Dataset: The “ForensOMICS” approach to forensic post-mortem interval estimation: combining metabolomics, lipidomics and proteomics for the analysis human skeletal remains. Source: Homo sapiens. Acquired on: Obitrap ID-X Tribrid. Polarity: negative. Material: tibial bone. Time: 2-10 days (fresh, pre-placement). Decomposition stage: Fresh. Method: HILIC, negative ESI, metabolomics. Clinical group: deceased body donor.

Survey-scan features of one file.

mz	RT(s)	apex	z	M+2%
1067.717	229	6.2e4	1	-
539.357	229	5.0e4	-	-
1058.735	229	4.3e4	1	-
737.554	229	1.5e5	1	-
802.589	229	8.4e4	-	-
773.376	229	6.2e4	-	-
1113.709	229	4.5e4	-	-
451.341	230	2.2e5	1	-
505.331	230	8.6e4	1	-
807.469	230	6.9e4	-	-
1027.753	231	7.9e4	-	-
754.552	231	8.6e4	-	-
611.450	232	3.9e4	-	-
692.480	232	7.2e4	-	-
1043.743	232	5.2e4	-	-
823.625	233	2.2e5	1	-
784.474	233	4.0e4	-	-
753.549	233	1.5e5	-	-
1013.706	233	1.5e5	1	-
841.601	233	1.4e5	1	24
708.467	233	1.1e5	-	-
1028.689	233	6.0e4	-	-
900.604	233	4.7e4	-	-
966.692	233	4.2e4	-	-
877.637	234	1.4e5	-	-
681.449	234	5.2e4	-	-
874.588	235	4.5e4	-	-
1023.729	235	1.9e5	1	-
867.617	235	1.6e5	1	-
691.477	235	1.6e5	-	-
469.259	235	1.5e5	1	70
1039.723	235	1.3e5	1	-
566.246	235	1.1e5	1	64
452.268	235	1.1e5	1	69
1029.701	235	1.0e5	1	-
947.680	235	9.5e4	1	-
998.717	235	8.5e4	-	-
659.464	235	8.2e4	-	-
973.695	235	8.1e4	1	-
442.240	235	7.1e4	-	-
